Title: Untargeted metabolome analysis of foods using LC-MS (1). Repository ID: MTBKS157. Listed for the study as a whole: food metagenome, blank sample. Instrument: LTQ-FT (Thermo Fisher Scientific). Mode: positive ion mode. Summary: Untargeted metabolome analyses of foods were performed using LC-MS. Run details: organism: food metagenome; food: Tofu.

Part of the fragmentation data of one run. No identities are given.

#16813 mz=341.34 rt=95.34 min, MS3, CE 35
# tall (above 50% of base peak)
233.227, 251.409, 323.281
# medium (10-50%)
121.024, 145.062, 158.954, 247.099, 249.202
# short (below 10%)
106.961, 133.012, 134.987, 164.933, 169.036, 170.994, 173.165, 177.009, 187.093, 201.110, 205.016, 245.426, 257.047, 285.180

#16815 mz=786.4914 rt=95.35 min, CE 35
# tall (above 50% of base peak)
668.491
# medium (10-50%)
627.494, 750.542, 768.471
# short (below 10%)
545.500, 645.467, 686.548, 725.544

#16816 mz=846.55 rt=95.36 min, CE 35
# tall (above 50% of base peak)
646.457, 746.463, 828.692
# medium (10-50%)
728.487, 768.621, 810.768
# short (below 10%)
473.390, 553.328, 606.405, 650.136, 686.315, 706.624, 710.377, 714.504, 766.403, 785.704, 787.697, 792.291, 803.442, 809.917

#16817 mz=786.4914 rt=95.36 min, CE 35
# tall (above 50% of base peak)
668.524, 669.584, 769.513
# medium (10-50%)
628.491, 750.821, 751.587, 768.468
# short (below 10%)
351.366, 545.377, 546.468, 627.481, 645.931, 646.657, 654.377, 671.645, 725.489, 726.509

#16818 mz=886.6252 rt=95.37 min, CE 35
# tall (above 50% of base peak)
408.927, 642.827, 772.279, 827.669, 868.223
# medium (10-50%)
251.025, 342.954, 466.800, 498.229, 520.141, 560.442, 568.446, 626.871, 659.468, 749.152, 787.353, 797.719, 828.472, 843.514, 850.253, 869.045, 869.676

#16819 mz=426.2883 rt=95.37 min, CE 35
# tall (above 50% of base peak)
281.087, 407.787, 408.412
# medium (10-50%)
132.990, 140.979, 158.868, 170.865, 225.015, 268.922, 271.203, 283.281, 310.289, 312.862, 328.329, 332.236, 357.206, 372.378, 377.040, 380.084, 381.465, 384.977, 391.071

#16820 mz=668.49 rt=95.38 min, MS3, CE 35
# tall (above 50% of base peak)
318.250, 374.252, 392.345, 570.651
# medium (10-50%)
238.221, 351.446, 588.667, 650.496
# short (below 10%)
300.205, 336.295, 394.649, 411.939, 445.503, 514.310, 635.070

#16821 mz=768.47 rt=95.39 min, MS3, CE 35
# tall (above 50% of base peak)
627.529
# medium (10-50%)
492.295, 505.515, 668.524, 670.407, 750.402, 751.050
# short (below 10%)
259.313, 295.411, 320.132, 351.300, 352.731, 357.052, 545.308, 628.482, 652.885, 654.515, 655.246, 753.607

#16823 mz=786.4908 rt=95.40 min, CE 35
# tall (above 50% of base peak)
668.536
# medium (10-50%)
627.480, 750.523, 768.506
# short (below 10%)
545.533, 645.490, 725.230

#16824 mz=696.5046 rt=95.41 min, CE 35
# tall (above 50% of base peak)
643.245, 664.450, 665.563
# medium (10-50%)
277.261, 369.059, 514.351, 531.371, 535.583, 540.193, 543.680, 551.534, 555.251, 561.879, 566.540, 625.588, 632.975, 661.097, 678.015, 679.360
# short (below 10%)
503.545, 606.085, 667.665

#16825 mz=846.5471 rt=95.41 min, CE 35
# tall (above 50% of base peak)
646.466, 746.485, 828.523
# medium (10-50%)
714.532, 728.524, 810.498
# short (below 10%)
463.518, 505.326, 534.485, 552.337, 566.032, 622.165, 687.566, 688.745, 703.292, 706.077, 712.756, 747.580, 770.540, 781.783, 786.845, 800.400

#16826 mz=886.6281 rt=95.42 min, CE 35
# tall (above 50% of base peak)
513.561, 643.843, 742.344, 827.600, 836.626
# medium (10-50%)
348.004, 558.691, 559.805, 579.401, 592.781, 631.416, 698.494, 718.006, 737.140, 768.462, 770.947, 788.469, 797.683, 825.829, 851.225, 856.031, 868.486

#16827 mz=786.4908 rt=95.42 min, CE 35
# tall (above 50% of base peak)
669.556
# medium (10-50%)
628.549, 668.415, 726.420, 750.695, 751.581, 768.371, 769.460
# short (below 10%)
545.607, 603.233, 609.523, 627.723, 646.508, 686.344

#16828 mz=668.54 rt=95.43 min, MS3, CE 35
# tall (above 50% of base peak)
392.421, 570.721
# medium (10-50%)
318.214, 328.433, 374.303, 417.507, 570.108, 588.650, 650.870
# short (below 10%)
220.209, 276.448, 294.479, 300.075, 320.300, 356.469, 414.575, 544.555, 612.224

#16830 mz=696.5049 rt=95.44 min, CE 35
# tall (above 50% of base peak)
660.815, 664.505, 665.653
# medium (10-50%)
271.124, 311.135, 411.409, 462.459, 498.674, 505.152, 534.428, 543.398, 563.201, 585.493, 608.744, 642.198, 647.670, 662.154, 678.641
# short (below 10%)
625.704, 677.889, 679.546

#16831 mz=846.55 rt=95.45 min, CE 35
# tall (above 50% of base peak)
646.402, 746.587, 828.540
# medium (10-50%)
714.417, 728.337, 745.783, 810.488, 826.356, 827.905
# short (below 10%)
452.444, 504.959, 533.805, 566.164, 606.356, 686.030, 688.643, 706.813, 710.310, 767.168, 787.760, 792.585, 829.269

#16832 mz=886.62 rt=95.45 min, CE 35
# tall (above 50% of base peak)
460.111, 658.648, 691.834, 699.767, 715.699, 827.561, 833.312, 840.508, 842.656, 850.449, 868.621, 869.849
# medium (10-50%)
543.545, 559.362, 563.569, 593.411, 600.658, 624.049, 682.304, 742.962, 804.357, 826.952

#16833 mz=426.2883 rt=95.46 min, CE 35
# tall (above 50% of base peak)
408.078
# medium (10-50%)
163.842, 263.307, 281.180, 362.372, 366.276, 368.231, 372.705, 373.401, 385.413, 391.352, 398.098, 409.306
# short (below 10%)
153.071, 202.896, 252.774, 301.150, 306.374, 311.185, 322.375, 364.119, 382.291

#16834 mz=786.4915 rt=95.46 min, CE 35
# tall (above 50% of base peak)
752.407, 770.461
# medium (10-50%)
611.499, 628.543, 629.568, 632.359, 647.241, 654.723, 669.540, 670.441, 694.337, 769.629, 771.369
# short (below 10%)
562.977, 603.498, 627.843, 630.541, 639.026, 668.448, 712.343, 734.343, 751.528

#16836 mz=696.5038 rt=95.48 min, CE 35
# tall (above 50% of base peak)
664.479, 665.302
# medium (10-50%)
272.123, 337.324, 366.115, 371.341, 421.146, 443.942, 529.676, 543.445, 545.644, 555.285, 567.702, 629.494, 647.233, 660.089, 661.488, 678.545
# short (below 10%)
331.201, 513.193, 599.660, 677.653

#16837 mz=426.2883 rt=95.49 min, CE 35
# tall (above 50% of base peak)
407.874
# medium (10-50%)
245.220, 314.330, 328.372, 337.048, 341.124, 357.289, 377.290, 380.255, 385.070, 391.247, 409.413
# short (below 10%)
147.141, 157.185, 187.217, 195.230, 203.172, 242.055, 290.139, 342.315, 365.402, 395.198

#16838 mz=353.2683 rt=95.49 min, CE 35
# tall (above 50% of base peak)
261.215, 335.259
# medium (10-50%)
243.260, 279.245
# short (below 10%)
163.158, 177.012, 187.180, 263.212, 297.282, 311.218, 311.988, 317.343

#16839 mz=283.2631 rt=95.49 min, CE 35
# tall (above 50% of base peak)
265.248
# medium (10-50%)
225.127, 247.279
# short (below 10%)
94.952, 100.949, 109.046, 114.942, 121.022, 123.098, 135.064, 137.007, 149.097, 163.003, 165.086, 184.919, 199.149, 213.007, 227.109

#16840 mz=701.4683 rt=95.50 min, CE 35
# tall (above 50% of base peak)
601.616, 603.553, 604.378, 683.316
# medium (10-50%)
317.142, 332.854, 334.658, 349.396, 351.330, 373.434, 383.291, 389.270, 391.354, 405.232, 406.927, 545.467, 587.720, 607.135, 631.512, 632.991, 684.088, 684.692

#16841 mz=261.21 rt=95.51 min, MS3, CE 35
# tall (above 50% of base peak)
243.234
# medium (10-50%)
163.165, 173.125, 187.063
# short (below 10%)
121.010, 123.057, 134.733, 144.945, 159.316, 161.061, 175.130, 177.198, 214.838, 217.324, 233.301

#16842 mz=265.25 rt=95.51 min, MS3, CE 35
# tall (above 50% of base peak)
247.166
# medium (10-50%)
149.182
# short (below 10%)
82.713, 95.086, 97.058, 107.001, 121.091, 123.329, 124.913, 135.249, 136.799, 151.257, 152.983, 168.799, 169.423, 177.185, 178.949

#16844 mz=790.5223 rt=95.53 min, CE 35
# tall (above 50% of base peak)
654.495, 754.429, 772.429
# medium (10-50%)
631.479, 672.228
# short (below 10%)
531.552, 613.485, 657.190, 736.458, 771.601, 773.324

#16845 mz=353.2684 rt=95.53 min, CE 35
# tall (above 50% of base peak)
261.235
# medium (10-50%)
243.217, 279.323, 335.366
# short (below 10%)
134.994, 177.210, 245.298, 263.245, 317.291

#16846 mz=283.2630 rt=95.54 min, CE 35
# tall (above 50% of base peak)
247.271, 265.216
# medium (10-50%)
135.095, 225.046
# short (below 10%)
95.057, 96.898, 101.002, 107.092, 109.115, 120.980, 149.028, 151.071, 152.995, 163.060, 168.975, 171.122, 177.160, 184.915, 191.205, 199.180, 237.165

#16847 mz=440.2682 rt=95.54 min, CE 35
# tall (above 50% of base peak)
422.100
# medium (10-50%)
233.279, 323.088, 353.323, 357.210, 380.216, 391.079, 394.019, 399.233, 404.900, 406.917, 423.029
# short (below 10%)
242.142, 263.086, 312.003, 313.157, 339.306, 347.428, 369.663, 378.668, 386.850, 408.985

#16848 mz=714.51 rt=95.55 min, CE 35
# tall (above 50% of base peak)
449.353, 489.447, 561.329, 579.621, 647.549, 696.253, 696.889
# medium (10-50%)
291.305, 325.339, 375.305, 383.341, 385.170, 471.434, 491.574, 505.510, 521.440, 573.438, 593.630, 629.473, 646.456, 671.831, 679.049

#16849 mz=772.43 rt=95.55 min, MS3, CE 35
# tall (above 50% of base peak)
631.456
# medium (10-50%)
613.547, 654.407, 736.782, 754.034, 754.672
# short (below 10%)
337.251, 351.445, 531.651, 711.316

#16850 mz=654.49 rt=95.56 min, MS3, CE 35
# tall (above 50% of base peak)
374.319, 392.273
# medium (10-50%)
318.307, 336.260, 556.464
# short (below 10%)
219.782, 238.371, 300.160, 616.676

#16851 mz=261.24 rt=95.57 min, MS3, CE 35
# tall (above 50% of base peak)
243.307
# medium (10-50%)
135.097, 149.095, 163.097, 173.142, 187.181, 233.196
# short (below 10%)
107.263, 119.089, 131.259, 133.183, 159.065, 161.021, 189.151, 204.841, 215.334

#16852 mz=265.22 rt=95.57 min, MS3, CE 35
# tall (above 50% of base peak)
247.332
# medium (10-50%)
163.048, 165.179
# short (below 10%)
98.907, 135.073, 137.166, 148.948, 168.934, 176.944, 196.792, 206.317

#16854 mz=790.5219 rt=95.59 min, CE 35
# tall (above 50% of base peak)
654.452, 754.422, 772.350
# medium (10-50%)
531.344, 631.576, 672.281
# short (below 10%)
612.816, 613.526, 632.339, 736.614, 773.401

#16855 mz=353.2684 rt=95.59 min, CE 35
# tall (above 50% of base peak)
261.208
# medium (10-50%)
243.164, 335.299
# short (below 10%)
163.164, 177.181, 263.264, 279.277

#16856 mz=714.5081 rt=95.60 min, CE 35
# tall (above 50% of base peak)
351.385, 661.497, 697.010
# medium (10-50%)
251.078, 367.192, 398.157, 403.425, 413.484, 435.269, 461.704, 465.548, 539.198, 625.609, 665.334, 679.074, 695.628

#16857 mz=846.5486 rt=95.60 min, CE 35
# tall (above 50% of base peak)
646.368, 746.579, 747.558, 828.516, 829.548
# medium (10-50%)
517.462, 530.705, 606.490, 647.438, 710.445, 714.365, 728.503, 729.488, 742.579, 793.537
# short (below 10%)
545.550, 587.728, 591.347, 607.356, 706.660, 745.411, 811.451

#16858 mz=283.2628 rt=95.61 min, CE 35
# tall (above 50% of base peak)
265.236
# medium (10-50%)
225.201, 247.276
# short (below 10%)
94.978, 100.972, 114.865, 121.001, 134.990, 149.147, 151.034, 163.069, 165.089, 177.170, 213.112, 239.185

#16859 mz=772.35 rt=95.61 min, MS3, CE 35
# tall (above 50% of base peak)
631.580, 754.633
# medium (10-50%)
351.343, 491.795, 613.518, 711.006
# short (below 10%)
309.113, 574.994, 627.786, 654.246, 672.570, 753.542

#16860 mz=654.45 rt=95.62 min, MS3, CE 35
# tall (above 50% of base peak)
374.385, 392.005
# medium (10-50%)
238.004, 318.393, 460.364, 556.444, 574.599

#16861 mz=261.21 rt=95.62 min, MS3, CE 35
# tall (above 50% of base peak)
243.263
# medium (10-50%)
135.051, 149.146, 159.056, 173.038
# short (below 10%)
107.101, 121.141, 130.858, 138.948, 145.185, 147.134, 155.125, 160.915, 163.065, 175.085, 177.189, 187.253, 201.237

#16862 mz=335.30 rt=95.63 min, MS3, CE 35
# tall (above 50% of base peak)
243.185, 261.297, 317.336
# medium (10-50%)
114.991, 137.054, 151.211, 164.737, 187.079, 190.729, 195.059, 201.268, 274.367, 279.461, 280.966, 281.756, 293.281, 299.364
# short (below 10%)
109.145, 134.858, 155.470, 161.114, 222.862

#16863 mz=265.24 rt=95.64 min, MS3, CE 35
# tall (above 50% of base peak)
247.273
# medium (10-50%)
122.867, 165.183
# short (below 10%)
93.005, 96.948, 107.092, 118.882, 125.185, 127.170, 134.956, 137.233, 191.503, 205.457, 207.213, 237.112

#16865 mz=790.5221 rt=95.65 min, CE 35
# tall (above 50% of base peak)
654.451, 754.319, 772.347
# medium (10-50%)
613.489, 631.707, 672.247
# short (below 10%)
531.480, 715.264, 736.436, 773.291

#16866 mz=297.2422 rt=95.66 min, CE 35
# tall (above 50% of base peak)
279.152
# medium (10-50%)
239.190
# short (below 10%)
139.078, 197.053

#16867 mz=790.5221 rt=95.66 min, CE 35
# tall (above 50% of base peak)
755.432, 773.469
# medium (10-50%)
614.541, 632.462, 654.452, 655.462, 672.334, 673.328, 754.333, 772.620
# short (below 10%)
532.323, 605.611, 631.661, 650.671, 712.498, 737.636, 774.587

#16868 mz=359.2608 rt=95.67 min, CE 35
# tall (above 50% of base peak)
341.250
# medium (10-50%)
251.298
# short (below 10%)
233.131, 247.313, 265.153, 315.080

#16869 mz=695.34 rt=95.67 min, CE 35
# tall (above 50% of base peak)
271.069, 663.424
# medium (10-50%)
664.408, 677.423
# short (below 10%)
196.989, 215.039, 607.422, 641.410, 659.403, 676.551

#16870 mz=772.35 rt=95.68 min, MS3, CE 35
# tall (above 50% of base peak)
631.447
# medium (10-50%)
351.340, 613.427, 754.367
# short (below 10%)
290.965, 515.621, 531.498, 654.550, 694.999, 710.319, 736.618

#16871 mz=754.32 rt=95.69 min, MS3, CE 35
# tall (above 50% of base peak)
613.567
# medium (10-50%)
736.583

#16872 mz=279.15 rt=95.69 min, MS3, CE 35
# tall (above 50% of base peak)
221.082
# medium (10-50%)
169.108, 183.039, 203.297, 233.145, 243.328, 261.434
# short (below 10%)
92.917, 94.920, 96.795, 121.011, 137.145, 147.122, 195.116, 201.177, 207.279, 217.183, 237.258, 260.760

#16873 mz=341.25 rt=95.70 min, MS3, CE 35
# tall (above 50% of base peak)
233.280
# medium (10-50%)
158.999, 172.890, 191.210, 247.277, 251.293, 299.388, 323.292
# short (below 10%)
106.929, 121.056, 123.066, 135.156, 145.095, 149.387, 165.104, 187.106, 200.893, 228.850, 235.270, 250.603, 255.474, 307.308

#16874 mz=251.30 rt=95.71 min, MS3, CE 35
# tall (above 50% of base peak)
96.907, 163.038
# medium (10-50%)
84.895, 94.984, 98.706, 135.235, 140.865, 169.107

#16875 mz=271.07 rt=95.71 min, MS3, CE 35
# tall (above 50% of base peak)
215.352
# medium (10-50%)
89.380, 144.508, 149.160, 152.862, 165.134, 197.091, 243.085

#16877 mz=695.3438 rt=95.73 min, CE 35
# tall (above 50% of base peak)
271.053
# medium (10-50%)
663.392, 664.451
# short (below 10%)
253.176, 533.425, 607.644, 677.272

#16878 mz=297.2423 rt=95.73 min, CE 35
# tall (above 50% of base peak)
279.161
# medium (10-50%)
239.151
# short (below 10%)
139.057, 196.974

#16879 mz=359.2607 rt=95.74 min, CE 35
# tall (above 50% of base peak)
341.319
# medium (10-50%)
251.291
# short (below 10%)
247.228, 265.198, 315.271

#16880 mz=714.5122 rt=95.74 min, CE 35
# tall (above 50% of base peak)
679.513
# medium (10-50%)
420.444, 461.060, 543.448, 546.403, 561.219, 696.741, 697.738
# short (below 10%)
465.317, 611.613, 645.266, 647.843, 654.724, 661.813, 680.814

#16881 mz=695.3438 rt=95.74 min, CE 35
# tall (above 50% of base peak)
271.082
# medium (10-50%)
272.005, 664.258, 678.067
# short (below 10%)
216.068, 389.323, 408.687, 534.340, 578.571, 583.385, 598.488, 660.196, 665.778, 677.066

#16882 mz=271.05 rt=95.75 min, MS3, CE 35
# tall (above 50% of base peak)
153.129, 215.020, 243.115
# medium (10-50%)
148.990, 159.157, 229.174, 253.106
# short (below 10%)
130.809, 145.014, 165.020, 197.130, 225.047

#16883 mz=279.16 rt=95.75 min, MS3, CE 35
# tall (above 50% of base peak)
221.123
# medium (10-50%)
182.992, 203.196, 237.134, 261.170
# short (below 10%)
97.090, 118.993, 123.037, 137.192, 149.092, 169.007, 195.090, 212.255, 235.227, 243.094
